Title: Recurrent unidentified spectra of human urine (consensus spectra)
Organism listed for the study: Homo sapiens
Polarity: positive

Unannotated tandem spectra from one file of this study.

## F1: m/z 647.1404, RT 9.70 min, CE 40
m/z  I
152.0306  61
204.0075  97
206.0230  83
247.0493  52
248.0331  100
293.0540  47
335.0644  96

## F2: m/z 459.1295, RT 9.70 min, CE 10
m/z  I
271.0602  3
399.0430  3
399.0969  31
417.0555  5
417.1075  41
418.0683  50
436.0810  9
459.1290  100

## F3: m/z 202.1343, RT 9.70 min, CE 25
m/z  I
85.0764  2
116.9750  12
132.9700  22
134.9854  1
150.9805  3
159.9882  1
160.9649  7
178.9753  2
179.0018  1
197.0129  1
202.1344  100

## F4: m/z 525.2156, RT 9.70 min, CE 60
m/z  I
349.1832  100

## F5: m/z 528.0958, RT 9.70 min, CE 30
m/z  I
237.0899  52
255.1005  100
273.1111  15
296.1272  14
299.0905  21
303.9789  57
309.0748  10
320.0797  14
321.9895  30
386.0323  9
387.1217  12
404.1486  40
415.0107  12
448.1385  28

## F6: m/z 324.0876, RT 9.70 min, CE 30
m/z  I
189.0688  5
197.0932  100
198.0966  8
255.9800  4

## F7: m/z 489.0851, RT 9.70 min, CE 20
m/z  I
145.0491  3
237.0908  12
255.1014  16
281.0806  15
299.0913  41
300.0947  3
317.1020  4
365.1383  31
366.1414  4
409.1281  100
410.1321  12
489.0851  19

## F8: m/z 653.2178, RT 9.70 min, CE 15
m/z  I
338.1036  100
653.2180  5

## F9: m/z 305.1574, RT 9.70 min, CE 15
m/z  I
305.1573  100

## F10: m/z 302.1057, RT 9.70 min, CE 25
m/z  I
89.0585  23
120.0796  11
133.0849  11
159.0908  23
175.1110  20
204.1377  22
213.0428  25
237.9079  45
255.9187  31
255.9794  48
257.0328  12
275.0436  68
284.0949  100
302.1051  54

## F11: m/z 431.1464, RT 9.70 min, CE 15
m/z  I
255.0866  1
298.1399  1
316.1501  1
431.1462  100

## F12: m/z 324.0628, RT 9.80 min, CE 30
m/z  I
85.0284  5
103.0156  12
125.0233  5
147.0054  23
178.2250  5
224.0353  100
250.0148  17
324.0620  4

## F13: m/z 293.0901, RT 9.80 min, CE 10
m/z  I
149.0239  4
213.0071  1
233.0078  1
237.0077  4
247.0971  1
251.8985  2
252.0176  1
255.0177  2
265.0017  1
265.9265  1
275.0932  2
275.1266  1
275.1646  1
293.0898  100

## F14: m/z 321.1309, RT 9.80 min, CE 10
m/z  I
55.0583  2
76.1083  1
192.0829  1
196.0943  2
204.8061  1
236.0212  4
254.0318  4
279.8600  2
280.0104  3
280.8939  3
281.0087  2
298.0214  11
299.0202  2
321.1318  100

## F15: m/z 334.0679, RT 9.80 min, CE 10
m/z  I
90.9576  2
105.9439  2
130.8974  2
217.8891  3
254.0924  8
266.9633  2
292.9920  2
293.0330  4
319.0434  3
334.0679  100

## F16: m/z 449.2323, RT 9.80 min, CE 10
m/z  I
136.8972  1
151.9602  1
160.7985  1
218.7665  1
285.9841  1
286.1664  1
296.1883  1
298.9867  1
304.0481  1
374.8641  1
382.6609  1
412.8319  1
430.8478  1
449.2325  100

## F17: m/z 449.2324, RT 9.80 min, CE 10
m/z  I
50.0382  1
87.8711  1
129.0172  1
137.0585  2
157.9122  1
172.0339  1
249.1967  2
249.8538  1
257.2348  2
319.0843  2
333.0596  2
433.9625  2
449.2324  100

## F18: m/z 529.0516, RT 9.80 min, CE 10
m/z  I
71.0073  6
104.9818  5
157.9132  5
166.2007  5
222.8981  5
247.7875  5
311.8028  5
330.9984  9
353.0198  22
371.0298  11
391.0195  100
454.9317  4
510.8024  5
529.0529  7

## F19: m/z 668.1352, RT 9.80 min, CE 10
m/z  I
116.1101  5
236.1651  10
245.9024  5
260.2292  5
316.1231  10
360.3395  5
372.0805  12
391.0171  5
392.0234  5
480.0402  5
492.1016  70
530.1010  100
563.9485  5
631.0267  5

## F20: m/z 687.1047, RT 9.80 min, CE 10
m/z  I
236.1653  12
334.9853  6
338.1048  12
371.9897  8
372.0426  8
372.9873  48
373.0410  16
391.0527  12
423.9644  6
431.1154  21
510.0745  9
511.0727  100
586.0711  6
607.1987  15

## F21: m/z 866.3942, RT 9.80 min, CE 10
m/z  I
236.1651  31
316.1228  8
338.1042  4
551.2795  100

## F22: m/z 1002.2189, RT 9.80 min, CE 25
m/z  I
197.0939  10
236.1652  100
237.1683  10
316.1219  10
338.1030  12
373.0409  12
390.0544  6
416.0821  16
431.1157  7
431.6709  5
528.2461  10
608.1987  31
848.9186  5
987.2302  6

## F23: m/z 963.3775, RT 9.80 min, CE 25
m/z  I
197.0941  3
236.1651  100
316.1220  4
338.1045  6
551.2796  12

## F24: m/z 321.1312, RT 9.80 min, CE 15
m/z  I
86.1041  3
213.0053  3
236.0216  17
249.0747  3
252.8973  3
253.9967  3
254.0317  11
256.9076  5
274.8539  3
277.0957  4
279.9924  3
280.0114  3
298.0212  9
321.1300  100

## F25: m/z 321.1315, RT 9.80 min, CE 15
m/z  I
178.2251  2
213.0060  4
236.0214  17
254.0320  15
256.8445  2
256.9072  1
275.8531  2
277.0171  1
277.0966  2
280.0128  3
281.0108  3
298.0218  11
299.0204  6
321.1315  100

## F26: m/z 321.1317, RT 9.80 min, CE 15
m/z  I
70.0653  1
73.9280  1
83.9320  1
162.0579  1
162.9771  1
223.0754  2
239.1201  1
277.0154  1
277.0963  3
280.0480  3
280.8933  1
298.0593  2
301.0391  2
321.1318  100

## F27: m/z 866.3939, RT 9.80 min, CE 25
m/z  I
197.0940  8
236.1650  100
316.1216  10
338.1039  10
339.1081  3
538.6566  3
551.2806  19
628.2873  4
648.9711  3
688.5453  3
733.3018  3

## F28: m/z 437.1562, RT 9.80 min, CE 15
m/z  I
261.0744  27
261.1237  100
437.1564  11

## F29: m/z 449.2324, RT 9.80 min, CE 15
m/z  I
97.8606  1
119.1347  1
146.8713  1
165.2070  2
211.0968  2
213.2057  1
271.7527  2
273.0753  3
302.1141  1
334.4094  1
404.7696  1
423.4545  1
431.1765  1
449.2325  100

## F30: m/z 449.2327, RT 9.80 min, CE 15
m/z  I
69.9573  1
89.9367  2
167.9640  1
211.0971  2
294.8918  2
304.0324  2
309.7853  2
365.1912  2
386.1143  1
390.1613  2
422.0057  2
431.9796  1
432.0710  2
449.2325  100
